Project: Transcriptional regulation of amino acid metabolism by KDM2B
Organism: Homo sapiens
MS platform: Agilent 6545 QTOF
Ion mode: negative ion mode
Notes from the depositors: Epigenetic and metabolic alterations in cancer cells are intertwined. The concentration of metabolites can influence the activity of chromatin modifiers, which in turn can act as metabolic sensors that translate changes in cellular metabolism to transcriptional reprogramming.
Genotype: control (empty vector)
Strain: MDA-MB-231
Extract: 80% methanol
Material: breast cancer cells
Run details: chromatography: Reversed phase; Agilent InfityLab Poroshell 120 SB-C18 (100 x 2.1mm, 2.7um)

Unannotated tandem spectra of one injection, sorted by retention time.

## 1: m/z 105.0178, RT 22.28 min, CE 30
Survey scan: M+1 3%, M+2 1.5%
59.0124 : 13
67.9939 : 3
72.9919 : 48
75.0070 : 13
105.0181 : 100

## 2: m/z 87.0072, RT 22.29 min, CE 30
53.2311 : 18
71.1028 : 19
77.1743 : 19
87.0076 : 100

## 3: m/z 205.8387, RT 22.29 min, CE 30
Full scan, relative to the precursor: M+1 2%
72.9912 : 8
75.0070 : 10
85.9286 : 6
101.0035 : 22
103.9193 : 5
117.0357 : 8
125.8721 : 60
130.0170 : 10
131.0139 : 26
157.8624 : 100
158.0131 : 5
159.0073 : 23
160.8408 : 35
161.8493 : 45
162.9824 : 12
176.0366 : 8
176.9699 : 20
205.8403 : 6

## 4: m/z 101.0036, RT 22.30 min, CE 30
53.1876 : 4
58.7303 : 5
62.1970 : 5
64.0569 : 5
67.9232 : 5
71.5863 : 11
82.3088 : 6
101.0040 : 100

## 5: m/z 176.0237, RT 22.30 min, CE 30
72.9917 : 5
75.0070 : 4
78.9576 : 7
100.0071 : 27
101.0039 : 100
117.0345 : 2
118.9651 : 4
130.0184 : 2
131.0142 : 8
132.0341 : 3
133.0298 : 10
145.0293 : 6
146.0247 : 51
146.9597 : 33
147.9634 : 3
158.9232 : 2
174.0095 : 4

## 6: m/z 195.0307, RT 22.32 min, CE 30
61.0088 : 3
89.0037 : 5
116.9984 : 3
130.9913 : 3
160.8408 : 100
190.9995 : 2
193.0158 : 2

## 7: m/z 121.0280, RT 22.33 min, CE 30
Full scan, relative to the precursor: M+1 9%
50.2338 : 1
58.9933 : 2
68.0369 : 1
71.1705 : 3
78.3325 : 1
83.5523 : 1
107.5465 : 2
121.0284 : 100

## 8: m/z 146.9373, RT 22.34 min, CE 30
87.9240 : 48
101.0039 : 55
102.9475 : 100
113.8697 : 39

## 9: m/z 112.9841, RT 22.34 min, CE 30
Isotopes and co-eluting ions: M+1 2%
68.9945 : 100
112.9842 : 7

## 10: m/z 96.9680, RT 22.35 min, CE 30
78.9576 : 100
79.9558 : 8

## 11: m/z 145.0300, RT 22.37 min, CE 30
57.0167 : 4
87.0246 : 23
100.0071 : 6
101.0039 : 16
145.0305 : 100

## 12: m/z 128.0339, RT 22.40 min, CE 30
56.0650 : 15
71.4802 : 33
97.6551 : 16
102.3006 : 16
113.0638 : 17
128.0333 : 100

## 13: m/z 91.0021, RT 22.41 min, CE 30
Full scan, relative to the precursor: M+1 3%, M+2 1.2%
60.6699 : 100
72.4436 : 100
72.9918 : 96
83.6175 : 93
86.0473 : 100

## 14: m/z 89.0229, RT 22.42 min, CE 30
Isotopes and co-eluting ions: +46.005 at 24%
59.0122 : 7
60.9917 : 9
67.8855 : 4
71.0125 : 4
72.9918 : 7
89.0227 : 100

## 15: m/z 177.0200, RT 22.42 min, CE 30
78.9577 : 7
100.0071 : 14
101.0039 : 100
131.0143 : 9
133.0298 : 12
134.0249 : 3
141.8663 : 7
146.0245 : 25
147.0289 : 2
158.9232 : 3
174.0073 : 4
175.0043 : 21
177.0198 : 11

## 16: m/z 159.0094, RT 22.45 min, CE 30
71.8860 : 1
75.0076 : 1
81.0922 : 1
97.0275 : 1
100.0070 : 6
101.0038 : 16
102.9881 : 1
114.9877 : 1
116.0026 : 1
130.9825 : 6
141.8660 : 1
159.0088 : 100

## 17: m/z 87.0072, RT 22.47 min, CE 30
56.3713 : 17
61.0790 : 17
63.1748 : 20
72.8648 : 18
87.0076 : 100

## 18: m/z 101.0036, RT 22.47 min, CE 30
55.0172 : 5
57.0330 : 5
101.0039 : 100

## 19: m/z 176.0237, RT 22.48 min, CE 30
72.9912 : 4
75.0070 : 5
78.9576 : 7
100.0072 : 28
101.0039 : 100
113.0011 : 3
117.0357 : 2
118.9651 : 3
131.0141 : 8
132.0341 : 3
133.0300 : 13
145.0289 : 8
146.0247 : 58
146.9598 : 34
147.9634 : 2
158.9232 : 3
174.0074 : 6

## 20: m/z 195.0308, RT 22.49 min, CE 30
61.0089 : 2
89.0035 : 5
116.9984 : 2
130.9913 : 2
158.8454 : 2
160.8407 : 100
193.0158 : 2
195.0306 : 2

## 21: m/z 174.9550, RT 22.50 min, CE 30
72.9914 : 10
75.0072 : 5
100.0071 : 19
101.0039 : 33
117.0345 : 3
118.9651 : 7
130.9417 : 8
145.0289 : 14
146.0246 : 26
146.9597 : 100

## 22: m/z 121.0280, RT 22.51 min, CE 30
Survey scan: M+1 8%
58.9933 : 1
71.5008 : 2
71.6180 : 3
94.0284 : 1
97.6881 : 1
106.3579 : 1
115.3829 : 1
121.0284 : 100

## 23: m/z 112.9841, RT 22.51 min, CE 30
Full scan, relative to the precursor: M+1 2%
68.9944 : 100
112.9841 : 5

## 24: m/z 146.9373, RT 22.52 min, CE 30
87.9240 : 54
97.9671 : 51
101.0039 : 61
102.9475 : 100
108.9620 : 38
140.0627 : 41

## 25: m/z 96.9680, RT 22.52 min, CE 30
78.9576 : 100
79.9558 : 10

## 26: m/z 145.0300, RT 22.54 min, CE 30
62.0202 : 4
62.8947 : 4
87.0247 : 19
100.0071 : 4
101.0036 : 20
145.0303 : 100

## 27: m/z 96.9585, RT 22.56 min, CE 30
78.9576 : 42
79.9558 : 3
96.9586 : 100

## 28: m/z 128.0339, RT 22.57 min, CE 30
63.2506 : 13
71.1534 : 33
91.6629 : 13
96.3978 : 12
128.0334 : 100

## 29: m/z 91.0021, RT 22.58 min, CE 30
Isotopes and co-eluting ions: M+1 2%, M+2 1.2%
52.7089 : 89
72.4407 : 100
73.0291 : 81
74.5330 : 85
75.9537 : 98

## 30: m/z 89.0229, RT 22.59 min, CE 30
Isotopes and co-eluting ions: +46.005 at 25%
59.0126 : 6
60.9917 : 7
72.9918 : 5
89.0227 : 100

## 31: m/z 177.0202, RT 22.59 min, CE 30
57.9965 : 3
75.0070 : 3
78.9576 : 8
100.0071 : 13
101.0038 : 100
113.0011 : 3
131.0139 : 8
133.0297 : 15
134.0249 : 3
141.8674 : 8
146.0261 : 28
158.9251 : 3
174.0073 : 2
175.0040 : 18
177.0197 : 10

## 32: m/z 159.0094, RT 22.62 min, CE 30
61.9868 : 1
65.0441 : 1
72.9209 : 1
97.0638 : 1
100.0072 : 6
101.0039 : 17
114.9866 : 1
127.8700 : 1
130.9828 : 8
131.9838 : 1
133.9308 : 1
141.8676 : 1
159.0088 : 100

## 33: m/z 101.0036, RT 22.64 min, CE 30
53.0060 : 5
57.0330 : 5
85.8765 : 5
87.0362 : 5
101.0039 : 100

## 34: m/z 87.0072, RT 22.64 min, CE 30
76.2143 : 20
87.0067 : 100

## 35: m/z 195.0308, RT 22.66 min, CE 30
61.0089 : 3
89.0035 : 6
116.9984 : 3
130.9913 : 3
160.8407 : 100
190.9995 : 2
193.0158 : 2
195.0306 : 2

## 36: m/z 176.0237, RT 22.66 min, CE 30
72.9912 : 5
75.0070 : 4
78.9577 : 7
100.0072 : 27
101.0040 : 100
117.0345 : 3
118.9651 : 4
131.0143 : 9
132.0341 : 2
133.0299 : 12
145.0294 : 7
146.0247 : 54
146.9598 : 40
147.9634 : 3
158.9232 : 3
174.0074 : 6

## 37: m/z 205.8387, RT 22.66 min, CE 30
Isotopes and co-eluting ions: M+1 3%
72.9918 : 12
75.0070 : 13
85.9286 : 4
101.0039 : 14
103.0010 : 4
115.0193 : 4
117.0357 : 9
122.8922 : 6
125.8722 : 80
131.0143 : 24
157.8625 : 100
159.0066 : 27
160.8406 : 27
161.8492 : 44
162.9824 : 13
176.0366 : 13
176.9708 : 18
205.8403 : 6

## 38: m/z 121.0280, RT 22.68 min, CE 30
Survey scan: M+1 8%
71.6024 : 4
121.0284 : 100

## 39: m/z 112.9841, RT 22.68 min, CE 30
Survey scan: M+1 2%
68.9945 : 100
112.9841 : 6

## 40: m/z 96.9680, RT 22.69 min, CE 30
71.1665 : 2
78.9576 : 100
79.9558 : 8

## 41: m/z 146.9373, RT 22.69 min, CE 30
55.6631 : 37
87.9232 : 50
102.9475 : 100

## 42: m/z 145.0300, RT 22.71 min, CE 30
87.0246 : 22
101.0039 : 15
145.0303 : 100

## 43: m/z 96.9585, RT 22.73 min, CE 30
78.9576 : 46
79.9560 : 4
96.9586 : 100

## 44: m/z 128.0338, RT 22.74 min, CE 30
71.4785 : 34
82.1702 : 14
117.8323 : 15
128.0335 : 100

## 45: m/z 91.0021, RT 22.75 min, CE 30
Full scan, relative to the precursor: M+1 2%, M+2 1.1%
71.1540 : 100
76.3596 : 34
86.7083 : 35

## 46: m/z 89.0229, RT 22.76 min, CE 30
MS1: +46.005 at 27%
53.0239 : 3
59.0122 : 5
60.9917 : 7
69.8852 : 3
72.9912 : 4
89.0228 : 100

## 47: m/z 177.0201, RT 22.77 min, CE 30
78.9576 : 9
92.9941 : 2
100.0071 : 10
101.0039 : 100
131.0141 : 7
133.0298 : 13
134.0249 : 3
141.8664 : 5
146.0247 : 28
158.9232 : 2
174.0073 : 3
175.0045 : 18
177.0200 : 8

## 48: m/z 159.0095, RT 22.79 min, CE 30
71.8860 : 1
86.9915 : 1
97.0638 : 1
100.0071 : 6
101.0039 : 17
102.9871 : 1
115.0193 : 2
120.9565 : 1
130.9826 : 5
131.9838 : 1
141.8676 : 1
159.0088 : 100

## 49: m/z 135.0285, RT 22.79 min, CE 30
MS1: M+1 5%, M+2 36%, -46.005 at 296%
70.9489 : 37
75.0070 : 100
87.0069 : 48
107.0352 : 72
135.0284 : 79

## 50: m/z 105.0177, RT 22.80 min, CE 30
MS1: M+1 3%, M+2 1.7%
59.0123 : 11
72.9918 : 46
75.0071 : 14
87.9240 : 2
105.0181 : 100

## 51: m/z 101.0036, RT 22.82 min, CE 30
57.0330 : 8
70.1263 : 5
72.5995 : 7
82.8562 : 5
101.0038 : 100

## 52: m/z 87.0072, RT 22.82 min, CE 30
59.0001 : 17
61.7975 : 15
79.1970 : 16
87.0068 : 100

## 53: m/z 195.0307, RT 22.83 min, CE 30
89.0036 : 6
130.9906 : 3
158.8454 : 3
160.8407 : 100

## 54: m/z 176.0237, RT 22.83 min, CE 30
72.9913 : 5
75.0071 : 5
78.9577 : 7
100.0071 : 28
101.0039 : 100
117.0357 : 3
118.9651 : 5
130.0184 : 2
131.0142 : 9
132.0341 : 3
133.0300 : 11
145.0291 : 7
146.0247 : 53
146.9598 : 34
147.9634 : 3
158.9232 : 3
174.0074 : 6

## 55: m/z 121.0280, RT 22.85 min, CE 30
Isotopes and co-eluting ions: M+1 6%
53.6099 : 2
55.0932 : 2
58.9928 : 2
71.6180 : 3
81.0929 : 1
121.0284 : 100

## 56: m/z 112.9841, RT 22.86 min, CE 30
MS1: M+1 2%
68.9945 : 100
112.9838 : 5

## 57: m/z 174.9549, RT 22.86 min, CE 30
72.9914 : 16
75.0070 : 5
100.0072 : 21
101.0039 : 38
117.0345 : 3
118.9651 : 6
130.0184 : 2
130.9433 : 9
145.0290 : 15
146.0247 : 27
146.9597 : 100

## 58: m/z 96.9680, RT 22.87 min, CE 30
78.9576 : 100
79.9558 : 9

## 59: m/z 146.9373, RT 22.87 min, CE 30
57.5314 : 61
60.1232 : 64
87.9240 : 79
101.0039 : 95
102.9475 : 100
105.5427 : 66

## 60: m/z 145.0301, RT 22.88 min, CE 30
85.1176 : 3
87.0246 : 19
101.0039 : 26
102.1222 : 4
104.9345 : 4
129.0827 : 4
145.0303 : 100

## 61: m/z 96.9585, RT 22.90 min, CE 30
78.9576 : 44
79.9561 : 3
96.9586 : 100

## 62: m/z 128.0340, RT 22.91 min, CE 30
50.3811 : 17
69.7016 : 19
71.4762 : 24
84.4682 : 19
128.0334 : 100

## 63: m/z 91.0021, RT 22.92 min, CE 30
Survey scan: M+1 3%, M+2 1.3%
53.9793 : 69
64.0287 : 57
72.4407 : 84
72.9918 : 100
78.3331 : 65

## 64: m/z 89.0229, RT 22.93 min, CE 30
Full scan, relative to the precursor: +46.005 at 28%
59.0122 : 6
60.9917 : 5
72.9918 : 8
89.0227 : 100

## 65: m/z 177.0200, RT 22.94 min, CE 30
57.9970 : 2
78.9574 : 8
92.9941 : 3
100.0070 : 12
101.0038 : 100
113.0011 : 2
131.0139 : 6
133.0297 : 15
141.8676 : 8
146.0261 : 25
158.9232 : 3
174.0095 : 2
175.0041 : 20
177.0194 : 10

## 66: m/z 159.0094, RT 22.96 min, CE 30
71.8837 : 1
72.9912 : 1
100.0072 : 6
101.0039 : 16
102.9871 : 2
114.9877 : 2
116.0026 : 1
130.9828 : 5
131.9838 : 1
141.8660 : 1
159.0088 : 100

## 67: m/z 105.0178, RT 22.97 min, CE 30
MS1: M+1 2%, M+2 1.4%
59.0122 : 14
67.9970 : 2
72.9919 : 45
75.0071 : 11
105.0181 : 100

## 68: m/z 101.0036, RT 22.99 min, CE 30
51.3713 : 5
52.0128 : 5
53.7420 : 4
57.0334 : 6
72.1109 : 5
101.0038 : 100

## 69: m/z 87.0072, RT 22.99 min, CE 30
72.8666 : 17
79.9375 : 16
87.0076 : 100

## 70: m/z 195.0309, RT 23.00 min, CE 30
61.0089 : 2
89.0035 : 6
116.9984 : 3
130.9910 : 3
160.8407 : 100
190.9995 : 2
195.0306 : 2

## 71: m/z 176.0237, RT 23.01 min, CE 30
72.9921 : 6
75.0070 : 4
78.9575 : 8
100.0071 : 29
101.0039 : 100
117.0357 : 2
118.9651 : 3
131.0141 : 8
132.0341 : 4
133.0299 : 13
145.0289 : 8
146.0247 : 58
146.9598 : 36
158.9251 : 3
174.0074 : 5

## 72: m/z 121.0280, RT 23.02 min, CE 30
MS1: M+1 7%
60.0733 : 2
70.9484 : 1
94.0284 : 1
121.0284 : 100

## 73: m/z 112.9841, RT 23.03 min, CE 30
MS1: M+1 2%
68.9945 : 100
112.9843 : 6

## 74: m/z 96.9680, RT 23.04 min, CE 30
78.9576 : 100
79.9559 : 9
